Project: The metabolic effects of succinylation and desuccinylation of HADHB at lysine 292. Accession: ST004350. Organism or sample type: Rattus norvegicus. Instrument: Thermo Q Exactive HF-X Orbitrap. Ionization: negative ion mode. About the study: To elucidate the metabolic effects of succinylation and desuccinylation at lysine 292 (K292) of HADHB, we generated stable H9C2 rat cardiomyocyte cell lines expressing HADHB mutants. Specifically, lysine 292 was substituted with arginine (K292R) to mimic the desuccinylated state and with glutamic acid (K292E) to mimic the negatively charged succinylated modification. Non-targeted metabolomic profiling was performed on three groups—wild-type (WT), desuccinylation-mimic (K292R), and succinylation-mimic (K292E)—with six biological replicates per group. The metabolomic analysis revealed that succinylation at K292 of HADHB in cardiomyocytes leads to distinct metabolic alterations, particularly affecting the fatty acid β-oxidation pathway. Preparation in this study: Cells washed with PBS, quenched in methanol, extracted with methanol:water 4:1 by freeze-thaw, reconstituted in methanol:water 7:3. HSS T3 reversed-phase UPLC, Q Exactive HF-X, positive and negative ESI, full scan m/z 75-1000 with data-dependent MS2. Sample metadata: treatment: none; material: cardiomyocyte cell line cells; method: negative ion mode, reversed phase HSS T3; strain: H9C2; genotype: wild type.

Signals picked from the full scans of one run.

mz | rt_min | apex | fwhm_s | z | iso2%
184.0622 | 8.22 | 2.0e6 | 3 | - | -
210.0774 | 8.22 | 1.5e6 | 3 | - | -
196.0616 | 8.22 | 1.4e6 | 3 | - | -
112.0505 | 8.22 | 1.3e6 | 7 | - | -
155.0350 | 8.22 | 1.3e6 | 4 | - | -
108.0385 | 8.22 | 1.3e6 | 3 | - | -
199.0726 | 8.22 | 9.3e5 | 15 | - | -
179.0558 | 8.22 | 8.9e5 | 10 | - | -
159.0301 | 8.22 | 8.8e5 | 14 | - | -
132.0195 | 8.22 | 8.5e5 | 5 | - | -
89.0135 | 8.22 | 7.8e5 | 5 | - | -
182.0468 | 8.22 | 7.7e5 | 5 | - | -
266.1150 | 8.22 | 6.8e5 | 5 | - | -
460.3432 | 8.22 | 6.7e5 | 12 | - | -
238.0835 | 8.22 | 6.7e5 | 9 | - | -
200.0572 | 8.22 | 6.5e5 | 5 | - | -
243.0618 | 8.22 | 6.3e5 | 3 | - | -
448.3185 | 8.24 | 6.1e5 | 5 | - | -
770.5002 | 8.24 | 5.0e5 | 12 | - | -
496.3168 | 8.24 | 4.8e5 | 10 | - | -
323.2577 | 8.25 | 3.8e6 | 4 | 1 | -
724.5191 | 8.25 | 2.3e6 | 22 | - | -
421.3682 | 8.25 | 1.5e6 | 5 | 1 | -
613.5433 | 8.25 | 1.3e6 | 3 | - | -
464.3130 | 8.25 | 1.3e6 | 21 | - | -
716.5241 | 8.25 | 1.1e6 | 19 | 1 | -
790.5358 | 8.25 | 1.0e6 | 30 | - | -
744.5533 | 8.25 | 1.0e6 | 17 | - | -
736.5308 | 8.25 | 9.9e5 | 19 | 1 | -
764.5200 | 8.25 | 9.1e5 | 19 | 1 | -
725.5349 | 8.25 | 7.6e5 | 9 | - | -
792.5565 | 8.25 | 6.7e5 | 28 | - | -
595.1562 | 8.25 | 6.0e5 | 2 | - | -
335.2259 | 8.25 | 4.8e5 | 16 | - | -
372.2752 | 8.26 | 4.4e6 | 11 | 1 | -
742.5389 | 8.26 | 1.4e6 | 18 | 1 | -
726.5431 | 8.26 | 9.4e5 | 13 | 1 | -
701.5306 | 8.26 | 6.5e5 | 19 | - | -
351.2889 | 8.28 | 3.7e6 | 5 | 1 | -
627.5577 | 8.28 | 2.4e6 | 5 | 1 | -
339.2892 | 8.28 | 1.3e6 | 5 | - | -
639.5566 | 8.28 | 1.3e6 | 5 | - | -
307.2993 | 8.29 | 2.1e6 | 4 | - | -
778.5769 | 8.30 | 7.3e5 | 21 | - | -
196.0617 | 8.30 | 6.1e5 | 6 | - | -
762.5139 | 8.30 | 5.4e5 | 15 | 1 | -
409.2757 | 8.31 | 5.3e5 | 28 | - | -
333.2801 | 8.33 | 3.7e6 | 5 | 1 | -
341.3062 | 8.33 | 7.4e5 | 5 | - | -
210.0774 | 8.33 | 7.3e5 | 5 | - | -
703.2252 | 8.34 | 1.6e6 | 3 | - | -
795.5097 | 8.34 | 1.6e6 | 9 | - | -
463.2774 | 8.34 | 1.6e6 | 6 | 1 | 20
393.3103 | 8.34 | 1.5e6 | 5 | 1 | -
384.2574 | 8.34 | 8.8e5 | 15 | - | -
705.2206 | 8.34 | 7.9e5 | 4 | - | -
534.3439 | 8.34 | 6.5e5 | 17 | - | -
727.2678 | 8.35 | 5.9e5 | 3 | - | -
353.3043 | 8.35 | 5.5e5 | 5 | - | -
338.2510 | 8.37 | 1.9e6 | 5 | 1 | -
489.2771 | 8.38 | 4.7e6 | 32 | 1 | 6
307.2645 | 8.38 | 3.1e6 | 5 | 1 | -
425.2016 | 8.38 | 1.4e6 | 5 | 1 | 18
509.4563 | 8.38 | 9.7e5 | 12 | 1 | -
147.0838 | 8.38 | 9.7e5 | 5 | - | -
760.5214 | 8.38 | 5.9e5 | 15 | - | -
679.5007 | 8.38 | 4.9e5 | 19 | - | -
398.2889 | 8.39 | 6.0e5 | 5 | - | -
359.2963 | 8.42 | 1.1e6 | 4 | - | -
300.2351 | 8.42 | 8.4e5 | 7 | - | -
283.1107 | 8.43 | 5.2e5 | 19 | - | -
172.0617 | 8.44 | 6.3e6 | 3 | - | -
120.0558 | 8.44 | 5.1e6 | 4 | - | -
118.0397 | 8.44 | 4.8e6 | 4 | - | -
186.0771 | 8.44 | 4.8e6 | 4 | - | -
171.0666 | 8.44 | 4.4e6 | 3 | - | -
92.0242 | 8.44 | 4.4e6 | 4 | - | -
147.0666 | 8.44 | 4.3e6 | 3 | - | -
132.0554 | 8.44 | 4.2e6 | 4 | - | -
90.0085 | 8.44 | 3.8e6 | 4 | - | -
116.0241 | 8.44 | 3.5e6 | 4 | - | -
159.0669 | 8.44 | 3.5e6 | 3 | - | -
213.0885 | 8.44 | 3.4e6 | 5 | - | -
121.0505 | 8.44 | 3.3e6 | 4 | - | -
124.0505 | 8.44 | 3.0e6 | 3 | - | -
134.0347 | 8.44 | 2.9e6 | 4 | - | -
205.0725 | 8.44 | 2.9e6 | 4 | - | -
198.0781 | 8.44 | 2.7e6 | 4 | - | -
91.0292 | 8.44 | 2.7e6 | 5 | - | -
225.0884 | 8.44 | 2.6e6 | 5 | - | -
109.0395 | 8.44 | 2.4e6 | 4 | - | -
107.0242 | 8.44 | 2.0e6 | 5 | - | -
104.0244 | 8.44 | 1.9e6 | 5 | - | -
158.0461 | 8.44 | 1.9e6 | 4 | - | -
184.0622 | 8.44 | 1.8e6 | 4 | - | -
122.0353 | 8.44 | 1.8e6 | 5 | - | -
210.0775 | 8.44 | 1.7e6 | 5 | - | -
188.0933 | 8.44 | 1.5e6 | 13 | - | -
211.0726 | 8.44 | 1.5e6 | 3 | - | -
144.0559 | 8.44 | 1.5e6 | 5 | - | -
252.1002 | 8.44 | 1.5e6 | 5 | - | -
143.0349 | 8.44 | 1.4e6 | 4 | - | -
155.0349 | 8.44 | 1.4e6 | 4 | - | -
200.0932 | 8.44 | 1.4e6 | 5 | - | -
93.0082 | 8.44 | 1.4e6 | 3 | - | -
161.0824 | 8.44 | 1.3e6 | 18 | - | -
135.0298 | 8.44 | 1.2e6 | 5 | - | -
173.0823 | 8.44 | 1.2e6 | 4 | - | -
199.0726 | 8.44 | 1.1e6 | 12 | - | -
148.0619 | 8.44 | 1.0e6 | 5 | - | -
182.0457 | 8.44 | 9.7e5 | 4 | - | -
136.0505 | 8.44 | 9.4e5 | 3 | - | -
174.0777 | 8.44 | 9.1e5 | 5 | - | -
134.0590 | 8.44 | 8.3e5 | 3 | - | -
164.0454 | 8.44 | 6.3e5 | 5 | - | -
202.0726 | 8.44 | 6.1e5 | 13 | - | -
201.0884 | 8.44 | 6.0e5 | 4 | - | -
365.3052 | 8.44 | 5.8e5 | 7 | - | -
150.0665 | 8.44 | 5.2e5 | 3 | - | -
191.0567 | 8.44 | 5.1e5 | 11 | - | -
203.0563 | 8.44 | 4.9e5 | 5 | - | -
570.4668 | 8.46 | 1.4e6 | 8 | 1 | -
310.2755 | 8.46 | 9.5e5 | 4 | - | -
530.3523 | 8.46 | 8.0e5 | 20 | 1 | -
478.3219 | 8.47 | 1.3e6 | 14 | 1 | -
297.0468 | 8.48 | 5.1e6 | 5 | 1 | 11
315.0740 | 8.48 | 4.5e6 | 5 | 1 | -
149.0088 | 8.48 | 3.9e6 | 5 | - | -
93.0002 | 8.48 | 3.1e6 | 5 | - | -
645.1323 | 8.48 | 2.8e6 | 5 | - | -
166.0394 | 8.48 | 1.8e6 | 5 | - | -
647.1241 | 8.48 | 1.7e6 | 4 | 1 | 31
83.0249 | 8.48 | 1.6e6 | 5 | - | -
167.0368 | 8.48 | 1.6e6 | 5 | - | -
646.1271 | 8.48 | 1.5e6 | 4 | - | -
321.2795 | 8.48 | 1.2e6 | 5 | - | -
94.9797 | 8.48 | 9.3e5 | 5 | - | -
225.0617 | 8.48 | 7.6e5 | 5 | - | -
350.3058 | 8.48 | 5.9e5 | 5 | - | -
373.0432 | 8.49 | 2.3e6 | 19 | 1 | -
323.2579 | 8.51 | 1.7e6 | 5 | 1 | -
341.2695 | 8.51 | 1.2e6 | 6 | - | -
393.3102 | 8.52 | 1.5e6 | 6 | - | -
175.0612 | 8.52 | 1.0e6 | 10 | - | -
150.0296 | 8.52 | 7.0e5 | 12 | - | -
106.0508 | 8.52 | 6.5e5 | 8 | - | -
307.2994 | 8.52 | 6.5e5 | 5 | - | -
134.0714 | 8.52 | 6.1e5 | 14 | - | -
205.0726 | 8.53 | 2.3e6 | 9 | - | -
239.0755 | 8.53 | 5.1e5 | 8 | - | -
627.5571 | 8.55 | 1.2e6 | 4 | 1 | -
386.2919 | 8.56 | 5.9e5 | 12 | - | -
89.0234 | 8.57 | 6.2e6 | 17 | - | -
172.0617 | 8.57 | 5.4e6 | 5 | 1 | -
118.0401 | 8.57 | 5.4e6 | 5 | 1 | -
120.0558 | 8.57 | 5.3e6 | 8 | 1 | -
116.0240 | 8.57 | 4.8e6 | 3 | - | -
119.0339 | 8.57 | 4.7e6 | 8 | - | -
92.0242 | 8.57 | 4.5e6 | 8 | 1 | -
132.0554 | 8.57 | 4.3e6 | 8 | - | -
186.0770 | 8.57 | 4.2e6 | 5 | 1 | -
171.0665 | 8.57 | 3.9e6 | 8 | - | -
91.0292 | 8.57 | 3.4e6 | 5 | - | -
147.0665 | 8.57 | 3.2e6 | 8 | - | -
213.0886 | 8.57 | 3.1e6 | 5 | - | -
117.0188 | 8.57 | 3.1e6 | 7 | - | -
159.0669 | 8.57 | 3.0e6 | 8 | - | -
134.0347 | 8.57 | 2.6e6 | 8 | - | -
121.0507 | 8.57 | 2.6e6 | 8 | - | -
109.0395 | 8.57 | 2.5e6 | 7 | - | -
198.0781 | 8.57 | 2.5e6 | 5 | - | -
124.0505 | 8.57 | 2.4e6 | 8 | - | -
104.0244 | 8.57 | 2.4e6 | 3 | - | -
112.0505 | 8.57 | 2.4e6 | 3 | - | -
158.0465 | 8.57 | 2.3e6 | 5 | - | -
225.0884 | 8.57 | 2.2e6 | 8 | - | -
92.0104 | 8.57 | 2.2e6 | 5 | - | -
87.0078 | 8.57 | 2.0e6 | 17 | - | -
108.0192 | 8.57 | 2.0e6 | 3 | - | -
89.0135 | 8.57 | 2.0e6 | 3 | - | -
122.0352 | 8.57 | 2.0e6 | 7 | - | -
155.0350 | 8.57 | 1.9e6 | 3 | - | -
184.0621 | 8.57 | 1.9e6 | 5 | - | -
93.0082 | 8.57 | 1.6e6 | 4 | - | -
135.0301 | 8.57 | 1.6e6 | 4 | - | -
196.0616 | 8.57 | 1.6e6 | 6 | - | -
179.0557 | 8.57 | 1.6e6 | 3 | - | -
163.0614 | 8.57 | 1.6e6 | 9 | - | -
237.0899 | 8.57 | 1.5e6 | 9 | - | -
144.0559 | 8.57 | 1.5e6 | 5 | - | -
105.0447 | 8.57 | 1.5e6 | 8 | - | -
169.0512 | 8.57 | 1.4e6 | 3 | - | -
143.0349 | 8.57 | 1.4e6 | 8 | - | -
252.1001 | 8.57 | 1.3e6 | 7 | - | -
171.1383 | 8.57 | 1.2e6 | 5 | - | -
182.0463 | 8.57 | 1.2e6 | 3 | - | -
148.0509 | 8.57 | 1.2e6 | 9 | - | -
211.0723 | 8.57 | 1.2e6 | 7 | - | -
146.0712 | 8.57 | 1.2e6 | 9 | - | -
173.0824 | 8.57 | 1.1e6 | 9 | - | -
183.0664 | 8.57 | 1.1e6 | 11 | - | -
120.0192 | 8.57 | 1.0e6 | 9 | - | -
147.0300 | 8.57 | 1.0e6 | 5 | - | -
170.0467 | 8.57 | 9.9e5 | 5 | - | -
114.0551 | 8.57 | 9.7e5 | 3 | - | -
160.0621 | 8.57 | 9.7e5 | 11 | - | -
173.0459 | 8.57 | 9.2e5 | 8 | - | -
161.0457 | 8.57 | 9.0e5 | 6 | - | -
171.1014 | 8.57 | 8.9e5 | 8 | - | -
239.0770 | 8.57 | 8.8e5 | 6 | - | -
223.0731 | 8.57 | 8.7e5 | 8 | - | -
142.0402 | 8.57 | 8.6e5 | 5 | - | -
132.0194 | 8.57 | 8.5e5 | 5 | - | -
159.0302 | 8.57 | 8.3e5 | 12 | - | -
264.0995 | 8.57 | 8.1e5 | 5 | - | -
118.0499 | 8.57 | 7.7e5 | 9 | - | -
146.0352 | 8.57 | 7.7e5 | 8 | - | -
96.0080 | 8.57 | 6.9e5 | 7 | - | -
156.0554 | 8.57 | 6.9e5 | 14 | - | -
382.2962 | 8.57 | 6.9e5 | 7 | - | -
95.0239 | 8.57 | 5.8e5 | 8 | - | -
241.2163 | 8.57 | 5.8e5 | 3 | - | -
99.0078 | 8.57 | 5.8e5 | 15 | - | -
243.0623 | 8.57 | 5.8e5 | 6 | - | -
181.0508 | 8.57 | 5.6e5 | 5 | - | -
238.0836 | 8.57 | 5.5e5 | 4 | - | -
220.1463 | 8.57 | 5.4e5 | 5 | - | -
187.0729 | 8.57 | 5.0e5 | 9 | - | -
185.0457 | 8.57 | 4.7e5 | 7 | - | -
113.0233 | 8.57 | 4.7e5 | 14 | - | -
84.0081 | 8.58 | 2.9e6 | 5 | - | -
115.0389 | 8.58 | 9.5e5 | 8 | - | -
94.0035 | 8.58 | 9.2e5 | 5 | - | -
149.0460 | 8.58 | 7.3e5 | 7 | - | -
105.0183 | 8.58 | 7.0e5 | 15 | - | -
233.1537 | 8.58 | 6.1e5 | 6 | - | -
123.0553 | 8.58 | 5.9e5 | 5 | - | -
178.0613 | 8.58 | 4.9e5 | 5 | - | -
297.2806 | 8.60 | 3.6e6 | 5 | 1 | -
421.3676 | 8.60 | 7.8e5 | 7 | 1 | -
182.9879 | 8.61 | 1.9e6 | 19 | - | -
311.2950 | 8.61 | 1.1e6 | 6 | - | -
701.5373 | 8.61 | 5.3e5 | 10 | - | -
818.5945 | 8.61 | 4.6e5 | 16 | - | -
299.0265 | 8.62 | 1.8e6 | 20 | - | -
141.0157 | 8.62 | 1.1e6 | 19 | - | -
790.5480 | 8.62 | 5.8e5 | 8 | - | -
137.0233 | 8.62 | 5.2e5 | 12 | - | -
147.0838 | 8.62 | 5.1e5 | 4 | - | -
250.1439 | 8.62 | 4.8e5 | 15 | - | -
91.0208 | 8.64 | 1.7e6 | 5 | - | -
299.2409 | 8.64 | 5.6e5 | 5 | - | -
598.5454 | 8.65 | 8.7e5 | 5 | 1 | -
367.3210 | 8.65 | 6.8e5 | 8 | - | -
166.0174 | 8.66 | 1.7e6 | 12 | - | -
423.3834 | 8.66 | 7.2e5 | 4 | - | -
486.4307 | 8.66 | 7.0e5 | 8 | - | -
368.2813 | 8.66 | 6.9e5 | 5 | - | -
574.4514 | 8.66 | 6.2e5 | 27 | - | -
866.5116 | 8.66 | 5.2e5 | 6 | - | -
659.0384 | 8.66 | 5.1e5 | 7 | - | -
297.2422 | 8.68 | 2.6e6 | 8 | 1 | -
343.2845 | 8.68 | 2.5e6 | 8 | 1 | -
152.0013 | 8.68 | 2.4e6 | 6 | - | -
446.3764 | 8.68 | 2.0e6 | 5 | 1 | -
509.2842 | 8.68 | 1.8e6 | 4 | - | -
119.9748 | 8.68 | 6.4e5 | 39 | - | -
764.5189 | 8.68 | 6.4e5 | 11 | - | -
384.2944 | 8.68 | 5.8e5 | 6 | - | -
134.8934 | 8.69 | 3.6e6 | 8 | 1 | 35
284.2523 | 8.69 | 1.9e6 | 8 | - | -
383.1892 | 8.69 | 1.7e6 | 5 | - | -
418.2977 | 8.69 | 1.3e6 | 9 | - | -
406.2439 | 8.69 | 5.0e5 | 4 | - | -
172.0619 | 8.70 | 3.8e6 | 3 | - | -
90.0085 | 8.70 | 3.6e6 | 4 | - | -
118.0396 | 8.70 | 2.6e6 | 3 | - | -
108.0193 | 8.70 | 2.3e6 | 5 | - | -
444.3127 | 8.70 | 1.9e6 | 10 | - | -
158.0456 | 8.70 | 1.8e6 | 3 | - | -
495.3509 | 8.70 | 1.2e6 | 4 | - | -
375.0363 | 8.70 | 7.1e5 | 6 | - | -
548.3639 | 8.70 | 6.1e5 | 5 | - | -
174.0401 | 8.70 | 4.9e5 | 6 | - | -
157.0512 | 8.71 | 3.2e6 | 3 | - | -
186.0771 | 8.71 | 3.1e6 | 3 | - | -
147.0665 | 8.71 | 2.8e6 | 5 | - | -
92.0242 | 8.71 | 2.4e6 | 4 | - | -
121.0506 | 8.71 | 2.2e6 | 5 | - | -
205.0727 | 8.71 | 2.1e6 | 2 | - | -
348.3001 | 8.71 | 1.8e6 | 5 | - | -
200.0937 | 8.71 | 9.4e5 | 5 | - | -
239.1047 | 8.71 | 8.3e5 | 8 | - | -
174.0777 | 8.71 | 8.0e5 | 13 | - | -
188.0570 | 8.71 | 6.2e5 | 18 | - | -
177.0773 | 8.71 | 5.7e5 | 5 | - | -
84.0081 | 8.73 | 4.8e6 | 4 | - | -
822.7974 | 8.74 | 6.0e6 | 7 | 1 | -
367.3582 | 8.74 | 4.5e6 | 3 | - | -
745.5003 | 8.74 | 4.3e6 | 9 | - | -
771.5124 | 8.74 | 3.7e6 | 10 | - | -
295.2633 | 8.74 | 3.6e6 | 4 | - | -
297.0466 | 8.74 | 3.1e6 | 3 | - | -
795.5157 | 8.74 | 2.8e6 | 9 | 1 | -
379.3194 | 8.74 | 2.5e6 | 4 | 1 | -
793.5018 | 8.74 | 1.6e6 | 9 | - | -
371.0638 | 8.74 | 1.2e6 | 4 | - | -
475.3652 | 8.74 | 8.7e5 | 9 | - | -
720.4947 | 8.75 | 5.4e6 | 4 | 1 | -
127.0002 | 8.75 | 4.5e6 | 4 | - | -
819.5135 | 8.75 | 4.4e6 | 9 | 1 | -
776.5557 | 8.75 | 4.1e6 | 3 | 1 | -
772.5252 | 8.75 | 3.9e6 | 5 | - | -
401.3266 | 8.75 | 3.5e6 | 3 | - | -
700.5303 | 8.75 | 2.8e6 | 5 | 1 | -
775.5348 | 8.75 | 2.7e6 | 4 | - | -
736.5261 | 8.75 | 2.3e6 | 5 | - | -
297.2796 | 8.75 | 2.0e6 | 4 | - | -
821.5309 | 8.75 | 2.0e6 | 8 | 1 | -
287.9929 | 8.75 | 1.9e6 | 3 | - | -
719.4886 | 8.75 | 1.6e6 | 5 | - | -
446.3307 | 8.75 | 1.2e6 | 5 | - | -
760.5179 | 8.75 | 8.3e5 | 8 | - | -
159.0293 | 8.75 | 8.1e5 | 4 | - | -
202.0717 | 8.75 | 6.1e5 | 28 | - | -
299.0048 | 8.76 | 5.9e6 | 2 | - | -
457.2258 | 8.76 | 5.5e6 | 3 | - | -
269.2488 | 8.76 | 4.8e6 | 14 | 1 | -
316.9775 | 8.76 | 4.4e6 | 3 | - | -
317.9761 | 8.76 | 3.6e6 | 2 | - | -
500.2752 | 8.76 | 3.6e6 | 6 | 1 | -
742.5390 | 8.76 | 2.9e6 | 7 | 1 | -
744.5530 | 8.76 | 2.8e6 | 9 | - | -
134.8640 | 8.76 | 2.4e6 | 11 | - | -
390.2675 | 8.76 | 2.2e6 | 4 | - | -
318.9739 | 8.76 | 1.7e6 | 4 | - | -
436.2844 | 8.76 | 1.7e6 | 6 | - | -
762.5145 | 8.76 | 1.5e6 | 8 | - | -
303.2314 | 8.76 | 1.2e6 | 8 | - | -
171.0270 | 8.76 | 1.1e6 | 4 | - | -
769.5012 | 8.76 | 1.1e6 | 8 | - | -
888.5558 | 8.76 | 1.0e6 | 4 | - | -
817.5019 | 8.76 | 9.4e5 | 10 | - | -
311.2938 | 8.76 | 5.9e5 | 11 | - | -
816.5752 | 8.78 | 6.2e6 | 5 | 1 | -
459.2261 | 8.78 | 6.0e6 | 3 | - | -
325.1849 | 8.78 | 6.0e6 | 4 | 1 | -
339.1987 | 8.78 | 5.4e6 | 4 | 1 | -
78.9579 | 8.78 | 5.1e6 | 3 | - | -
408.9379 | 8.78 | 4.9e6 | 2 | - | -
210.9280 | 8.78 | 4.6e6 | 5 | - | -
230.9792 | 8.78 | 3.8e6 | 4 | - | -
311.1673 | 8.78 | 3.7e6 | 5 | - | -
132.8668 | 8.78 | 3.1e6 | 8 | - | -
410.9352 | 8.78 | 3.1e6 | 3 | - | -
582.3758 | 8.78 | 2.8e6 | 5 | - | -
716.5241 | 8.78 | 2.7e6 | 8 | 1 | -
687.5463 | 8.78 | 2.6e6 | 7 | 1 | -
291.9874 | 8.78 | 2.6e6 | 5 | - | -
840.5765 | 8.78 | 2.3e6 | 5 | - | -
788.5341 | 8.78 | 2.2e6 | 6 | 1 | -
461.2219 | 8.78 | 2.2e6 | 2 | - | -
211.9286 | 8.78 | 1.6e6 | 3 | - | -
726.5428 | 8.78 | 1.5e6 | 7 | 1 | -
207.9334 | 8.78 | 1.2e6 | 4 | - | -
433.1813 | 8.78 | 1.0e6 | 3 | - | -
564.2579 | 8.78 | 8.8e5 | 6 | - | -
240.0802 | 8.78 | 8.3e5 | 14 | - | -
485.2436 | 8.78 | 8.3e5 | 6 | - | -
136.8615 | 8.78 | 7.1e5 | 11 | - | -
435.2509 | 8.78 | 6.7e5 | 6 | - | -
293.1785 | 8.78 | 6.4e5 | 11 | - | -
844.6067 | 8.79 | 5.0e6 | 7 | 1 | -
792.5712 | 8.79 | 4.7e6 | 6 | 1 | 17
766.5439 | 8.79 | 4.2e6 | 7 | 1 | -
846.6255 | 8.79 | 3.5e6 | 4 | 1 | -
243.0610 | 8.79 | 3.3e6 | 36 | - | -
776.5608 | 8.79 | 3.3e6 | 4 | 1 | 56
724.5287 | 8.79 | 2.9e6 | 6 | - | -
842.5961 | 8.79 | 2.8e6 | 5 | - | -
868.6108 | 8.79 | 2.5e6 | 6 | - | -
789.6182 | 8.79 | 2.5e6 | 6 | - | -
249.9782 | 8.79 | 2.1e6 | 7 | - | -
804.5804 | 8.79 | 1.5e6 | 6 | - | -
478.2937 | 8.79 | 1.5e6 | 6 | - | -
212.9269 | 8.79 | 1.5e6 | 9 | - | -
465.3061 | 8.79 | 1.4e6 | 7 | - | -
240.9690 | 8.79 | 1.4e6 | 10 | - | -
866.5940 | 8.79 | 1.4e6 | 6 | - | -
390.9636 | 8.79 | 9.8e5 | 4 | - | -
437.2654 | 8.79 | 8.8e5 | 7 | - | -
206.9345 | 8.79 | 7.2e5 | 32 | - | -
787.5970 | 8.79 | 7.1e5 | 4 | - | -
84.6202 | 8.79 | 6.1e5 | 6 | - | -
184.8852 | 8.80 | 4.2e6 | 33 | - | -
186.8827 | 8.80 | 2.3e6 | 9 | - | -
151.0249 | 8.80 | 1.2e6 | 20 | - | -
461.3682 | 8.80 | 1.1e6 | 7 | - | -
257.2389 | 8.80 | 1.1e6 | 21 | - | -
850.5922 | 8.80 | 6.3e5 | 4 | - | -
